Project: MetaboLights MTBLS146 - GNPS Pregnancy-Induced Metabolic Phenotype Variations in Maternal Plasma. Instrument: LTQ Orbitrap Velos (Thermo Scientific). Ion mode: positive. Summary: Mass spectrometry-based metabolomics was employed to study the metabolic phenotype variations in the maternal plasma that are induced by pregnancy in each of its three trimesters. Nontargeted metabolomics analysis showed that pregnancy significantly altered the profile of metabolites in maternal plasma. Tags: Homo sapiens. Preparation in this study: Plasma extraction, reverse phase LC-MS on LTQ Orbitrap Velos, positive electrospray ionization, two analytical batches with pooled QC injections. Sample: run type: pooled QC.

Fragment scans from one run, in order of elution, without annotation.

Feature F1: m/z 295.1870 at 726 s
183.080 100
232.907 84
277.313 73
263.288 43
265.250 18
264.294 15
251.201 14
249.293 13
223.078 11
280.221 10
253.295 8
221.283 7
237.274 7
279.345 5
135.140 5
252.176 5
157.204 5
267.209 4
211.269 4
171.196 4
235.184 4
259.206 4
169.211 3
218.938 3
231.283 3
199.064 3
207.114 3
233.883 3

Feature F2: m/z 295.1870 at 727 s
183.052 100
232.904 30
263.328 22
265.221 12
251.167 9
264.203 6
280.237 5
267.277 4
223.141 4
250.233 3
249.250 3
199.198 3
238.245 3
151.133 3
286.850 3
171.146 2

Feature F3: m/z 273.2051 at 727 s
161.126 100
143.076 78
241.213 16
129.116 7
111.081 3
255.206 3
227.213 2
228.210 2
229.157 2

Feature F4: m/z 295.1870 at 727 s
183.072 100
232.947 33
277.300 28
264.304 6
265.296 6
199.188 3
254.293 3
266.225 3
252.211 2
207.129 2

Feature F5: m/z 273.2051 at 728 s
161.110 100
143.081 73
241.201 16
129.157 6
111.071 4

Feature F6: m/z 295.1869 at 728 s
183.031 100
232.905 32
277.257 29
263.266 11
251.127 10
265.276 8
278.256 4
266.329 4
267.243 3
235.122 3
199.247 3
276.263 3
165.172 2
259.297 2
171.102 2
149.191 2
157.185 2

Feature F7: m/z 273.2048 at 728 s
161.082 100
143.099 76
241.213 14
129.100 7
229.247 2
215.221 2
230.238 2
227.174 2

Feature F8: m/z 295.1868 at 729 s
183.074 100
232.906 36
277.263 27
263.316 12
265.108 10
251.136 7
252.202 5
280.249 4
278.167 4
264.313 4
237.180 4
238.186 3
223.050 3
233.959 3
266.302 3
269.184 3
286.778 3
279.194 3

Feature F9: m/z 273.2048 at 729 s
161.062 100
143.071 76
241.144 19
129.078 7
111.117 4
215.258 2
255.235 2
227.176 2

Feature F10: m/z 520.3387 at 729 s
502.875 100
502.257 54
501.655 2

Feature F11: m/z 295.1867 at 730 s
183.059 100
232.918 42
277.289 24
263.317 16
265.262 11
264.218 10
266.778 7
251.260 5
253.242 4
223.160 4
235.242 4
237.242 4
252.205 4
280.349 4
233.999 3
171.098 3
279.279 3
225.091 3
239.258 3
135.064 2
219.000 2
293.358 2

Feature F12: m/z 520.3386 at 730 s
502.434 100
503.104 70
185.193 2
